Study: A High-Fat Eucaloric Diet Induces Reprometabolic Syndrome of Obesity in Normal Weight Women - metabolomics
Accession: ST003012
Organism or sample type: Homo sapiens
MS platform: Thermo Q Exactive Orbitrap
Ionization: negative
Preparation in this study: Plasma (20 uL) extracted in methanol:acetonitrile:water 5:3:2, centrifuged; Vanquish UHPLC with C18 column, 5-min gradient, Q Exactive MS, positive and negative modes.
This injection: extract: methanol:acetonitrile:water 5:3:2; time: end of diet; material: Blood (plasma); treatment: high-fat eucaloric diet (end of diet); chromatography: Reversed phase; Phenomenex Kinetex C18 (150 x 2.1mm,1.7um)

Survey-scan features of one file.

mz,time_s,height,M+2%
94.028,107,4.6e4,-
164.964,107,3.9e4,-
120.019,107,3.3e4,-
216.089,107,3.2e4,-
191.093,107,3.1e4,-
142.040,107,3.0e4,-
169.061,107,3.0e4,-
117.931,107,2.8e4,-
94.040,107,2.8e4,-
117.045,107,2.7e4,-
108.044,107,2.6e4,-
140.034,107,2.4e4,-
199.134,108,2.9e5,-
156.920,108,1.8e5,-
138.909,108,1.7e5,-
213.025,108,1.6e5,-
206.898,108,1.5e5,-
95.979,108,1.4e5,-
255.631,108,1.4e5,-
96.976,108,9.6e4,-
651.316,108,8.6e4,-
184.949,108,8.2e4,-
141.985,108,8.1e4,-
167.019,108,8.0e4,-
333.211,108,6.4e4,-
437.162,108,6.3e4,-
194.940,108,6.1e4,-
211.134,108,6.0e4,-
638.296,108,5.2e4,-
257.176,108,4.9e4,-
148.039,108,4.6e4,-
79.029,108,3.0e4,-
167.143,108,2.9e4,-
397.206,108,3.6e5,-
595.290,108,3.1e5,-
213.149,108,2.1e5,-
215.165,108,1.4e5,-
282.208,108,1.2e5,-
297.141,108,1.2e5,-
169.159,108,1.1e5,-
256.847,108,1.1e5,-
159.084,108,8.7e4,-
289.185,108,8.0e4,-
427.180,108,6.9e4,-
227.041,108,6.3e4,-
347.226,108,6.2e4,-
465.226,108,5.0e4,-
249.098,108,4.1e4,-
325.202,108,3.7e4,-
151.061,108,3.6e4,-
271.192,108,3.0e4,-
129.091,108,3.0e5,-
76.969,108,2.0e5,-
221.085,108,1.9e5,-
269.132,108,1.3e5,-
174.954,108,1.1e5,-
235.101,108,8.9e4,-
183.175,108,6.6e4,-
243.067,108,5.4e4,-
111.055,108,5.0e4,-
211.170,108,5.0e4,-
255.073,108,4.8e4,-
197.154,108,4.8e4,-
219.088,108,4.7e4,-
163.967,108,4.7e4,-
249.153,108,4.6e4,-
399.222,108,3.8e4,-
168.077,108,3.3e4,-
159.047,108,3.3e4,-
116.914,108,2.9e4,-
200.910,108,2.8e4,-
180.077,108,2.7e4,-
227.165,109,1.3e5,-
395.190,109,1.0e5,-
112.998,109,2.8e4,-
165.091,109,2.7e5,-
447.135,109,1.8e5,-
338.660,109,1.6e5,-
229.181,109,1.1e5,-
678.328,109,7.1e4,-
303.200,109,6.6e4,-
509.253,109,3.1e4,-
448.308,109,3.0e5,-
680.343,109,1.9e5,-
171.138,109,1.8e5,-
495.274,109,1.5e5,-
412.967,109,9.6e4,-
158.118,109,7.9e4,-
339.668,109,7.7e4,-
348.001,109,6.9e4,-
217.854,109,6.6e4,-
197.191,109,6.0e4,-
720.374,109,5.8e4,-
193.090,109,5.6e4,-
366.673,109,5.4e4,-
622.301,109,5.2e4,-
431.229,109,5.2e4,-
107.037,109,4.4e4,-
277.034,109,4.1e4,-
214.859,109,4.1e4,-
287.113,109,4.1e4,-
241.996,109,3.6e4,-
297.083,109,3.6e4,-
241.057,110,1.2e5,-
241.181,110,1.1e5,-
287.063,110,1.1e5,-
237.117,110,7.1e4,-
177.095,110,1.5e5,-
311.654,110,1.0e5,-
196.901,110,6.9e4,-
579.294,110,5.0e4,-
179.071,110,3.9e4,-
158.986,110,3.9e4,-
216.854,110,2.8e5,-
145.051,110,2.8e5,-
201.149,110,2.7e5,-
135.894,110,2.5e5,-
93.000,110,2.2e5,-
116.933,110,1.4e5,-
161.063,110,1.4e5,-
243.197,110,1.2e5,-
102.955,110,1.2e5,-
194.103,110,7.9e4,-
255.196,110,6.5e4,-
172.062,110,6.5e4,-
347.004,110,6.4e4,-
74.989,110,6.3e4,-
125.060,110,4.8e4,-
257.213,110,4.3e4,-
605.310,110,4.2e4,-
117.931,110,4.1e4,-
136.039,110,4.0e4,-
104.953,110,3.3e4,-
135.970,111,3.0e5,-
223.101,111,2.7e5,-
129.055,111,2.7e5,-
167.071,111,1.2e5,-
163.079,111,1.1e5,-
162.019,111,8.7e4,-
149.060,111,8.6e4,-
85.028,111,7.5e4,-
229.144,111,7.1e4,-
110.023,111,6.3e4,-
262.059,111,5.9e4,-
331.249,111,4.6e4,-
317.215,111,4.4e4,-
150.001,111,3.2e4,-
353.032,111,3.6e5,41
184.915,111,2.7e5,-
375.053,111,2.7e5,-
209.085,111,2.1e5,-
323.039,111,1.2e5,-
367.087,111,1.1e5,-
431.049,111,1.0e5,-
576.295,111,9.9e4,-
451.248,111,9.4e4,-
194.988,111,8.5e4,-
378.996,111,7.9e4,-
327.094,111,7.3e4,-
389.237,111,6.6e4,-
199.170,111,6.5e4,-
311.224,111,6.2e4,-
293.016,111,5.3e4,-
304.070,111,5.3e4,-
185.082,111,5.1e4,-
164.082,111,4.9e4,-
359.066,111,3.0e5,-
115.039,111,2.7e5,-
377.077,111,2.6e5,-
434.991,111,2.4e5,73
115.075,111,2.0e5,-
416.981,111,1.6e5,-
343.995,111,1.4e5,-
329.047,111,1.4e5,-
132.899,111,1.2e5,-
383.007,111,1.1e5,-
279.049,111,7.9e4,-
337.009,111,6.9e4,-
249.116,111,6.8e4,-
198.931,111,5.1e4,-
445.010,111,4.8e4,-
108.005,111,4.4e4,-
359.011,112,3.6e5,-
343.140,112,3.4e5,-
423.028,112,2.4e5,-
321.081,112,2.1e5,-
122.974,112,8.1e4,-
99.044,112,7.3e4,-
358.014,112,7.3e4,-
357.156,112,7.2e4,-
329.109,112,5.9e4,-
142.050,112,4.8e4,-
145.032,112,4.8e4,-
353.071,112,2.9e5,-
101.023,112,2.3e5,-
321.027,112,2.2e5,-
482.262,112,2.1e5,-
521.119,112,2.0e5,-
297.135,112,1.9e5,-
380.051,112,1.3e5,-
381.048,112,1.2e5,-
435.020,112,1.1e5,-
310.165,112,1.0e5,-
65.141,112,9.2e4,-
426.999,112,7.8e4,-
563.075,112,5.7e4,-
123.044,112,4.9e4,-
413.038,112,4.8e4,-
690.364,112,4.7e4,-
87.007,112,2.9e5,-
152.967,112,2.2e5,-
425.131,112,2.2e5,-
489.147,112,1.7e5,-
76.968,112,1.7e5,-
341.000,112,1.2e5,-
507.157,112,1.2e5,-
269.212,112,1.1e5,-
369.045,112,1.1e5,-
113.023,112,1.0e5,-
335.021,112,6.1e4,-
571.097,112,6.1e4,-
134.024,112,6.0e4,-
650.333,112,5.1e4,-
345.769,112,4.9e4,-
357.014,113,3.2e5,-
180.972,113,2.9e5,-
118.931,113,2.7e5,-
72.008,113,1.3e5,-
101.059,113,1.2e5,-
105.018,113,1.0e5,-
137.023,113,8.9e4,-
87.044,113,8.3e4,-
223.046,113,6.4e4,-
139.039,113,6.1e4,-
112.988,113,5.9e4,-
612.315,113,5.8e4,-
141.055,113,5.2e4,-
153.055,113,4.6e4,-
276.054,113,3.4e5,39
71.271,113,2.8e5,-
340.003,113,2.8e5,-
505.233,113,2.7e5,-
128.034,113,1.7e5,-
222.066,113,1.6e5,-
446.140,113,1.5e5,-
308.067,113,1.5e5,-
281.089,113,1.4e5,-
650.368,113,1.4e5,-
517.269,113,1.2e5,-
268.072,113,1.2e5,-
289.077,113,1.1e5,-
590.311,113,1.0e5,-
243.078,113,9.1e4,-
537.238,113,8.3e4,-
155.070,113,8.1e4,-
595.495,113,8.0e4,-
74.775,113,5.6e4,-
196.946,113,4.5e4,-
568.363,113,3.3e5,-
664.348,113,3.2e5,-
524.300,113,2.0e5,-
315.182,113,1.5e5,-
512.300,113,1.5e5,-
626.332,113,1.3e5,-
595.289,113,1.1e5,-
324.094,113,1.1e5,-
309.063,113,9.9e4,-
269.069,113,9.8e4,-
243.071,113,9.3e4,-
271.229,113,9.3e4,-
648.353,113,7.9e4,-
137.891,113,7.8e4,-
596.321,113,7.7e4,-
268.077,113,7.5e4,-
185.154,113,7.1e4,-
582.378,113,6.4e4,-
327.218,113,6.3e4,-
437.269,113,5.9e4,-
686.368,113,5.8e4,-
181.086,113,5.8e4,-
99.007,113,5.8e4,-
313.239,113,5.6e4,-
361.082,113,5.2e4,-
676.348,113,5.1e4,-
674.369,113,5.1e4,-
702.363,113,4.7e4,-
634.337,114,2.2e5,-
182.988,114,2.0e5,-
452.279,114,1.9e5,-
704.379,114,1.9e5,-
619.289,114,1.3e5,-
662.332,114,1.1e5,-
143.070,114,1.1e5,-
169.086,114,9.7e4,-
321.174,114,9.7e4,-
622.337,114,7.0e4,-
111.044,114,7.0e4,-
636.389,114,6.0e4,-
122.024,114,5.9e4,-
646.337,114,5.7e4,-
433.226,114,5.6e4,-
113.060,114,5.6e4,-
660.353,114,5.4e4,-
187.097,114,4.7e4,-
732.374,114,4.2e4,-
664.384,114,8.4e4,-
636.352,114,8.1e4,-
131.070,114,5.5e4,-
651.372,114,4.5e4,-
165.040,114,3.4e5,-
279.164,114,2.5e5,-
211.046,114,2.1e5,-
116.923,114,1.7e5,-
248.080,114,1.5e5,-
551.254,114,1.3e5,-
225.062,114,1.2e5,-
253.145,114,6.4e4,-
291.200,115,3.2e5,-
393.174,115,8.6e4,-
688.384,115,4.8e4,-
353.201,115,2.7e5,-
665.351,115,1.1e5,-
240.945,115,5.7e4,-
583.257,115,1.3e5,-
635.341,115,9.0e4,-
678.399,115,7.9e4,-
241.039,115,7.5e4,-
705.383,115,6.3e4,-
718.358,115,6.0e4,-
525.304,115,6.0e4,-
431.261,115,5.3e4,-
176.983,115,5.0e4,-
676.384,115,4.7e4,-
203.082,115,3.5e4,-
243.160,116,3.7e5,-
138.019,116,3.2e5,-
291.145,116,1.6e5,-
421.226,116,1.3e5,-
397.227,116,1.3e5,-
162.103,116,1.3e5,-
261.026,116,1.1e5,-
223.028,116,1.0e5,-
162.099,116,1.0e5,-
594.342,116,9.7e4,-
253.094,116,9.6e4,-
323.190,116,9.3e4,-
156.066,116,9.3e4,-
780.919,116,9.1e4,-
279.124,116,9.0e4,-
255.160,116,8.7e4,-
160.051,116,7.7e4,-
172.062,116,7.7e4,-
183.067,116,7.6e4,-
187.062,116,6.8e4,-
200.094,116,6.5e4,-
97.028,116,6.2e4,-
161.913,116,6.2e4,-
900.482,116,6.0e4,-
163.096,116,5.7e4,-
165.019,116,5.5e4,-
327.146,116,5.4e4,-
305.161,116,5.2e4,-
96.976,116,5.2e4,-
449.130,116,5.2e4,-
165.055,116,4.9e4,-
295.119,116,4.4e4,-
100.984,116,4.2e4,-
183.012,116,4.0e4,-
117.932,116,3.6e4,-
720.898,116,7.5e4,-
128.979,116,4.0e4,-
145.032,117,4.1e4,-
407.208,117,2.9e5,-
208.105,117,2.3e5,-
297.120,117,1.4e5,-
151.039,117,9.9e4,-
305.216,117,9.9e4,-
183.102,117,9.8e4,-
305.180,117,6.0e4,-
295.086,117,6.0e4,-
857.676,117,5.4e4,-
99.007,117,4.0e4,-
291.164,117,3.6e4,-
222.121,118,2.2e5,-
588.332,118,1.2e5,-
73.028,118,1.1e5,-
125.023,118,8.8e4,-
269.176,118,8.3e4,-
263.129,118,8.2e4,-
273.135,118,7.1e4,-
744.410,118,6.5e4,-
251.113,118,6.4e4,-
205.107,118,6.0e4,-
244.164,118,5.1e4,-
287.150,118,5.0e4,-
632.321,118,4.4e4,-
303.200,118,4.3e4,-
201.149,118,3.2e5,-
747.567,118,2.8e5,-
150.001,118,2.0e5,-
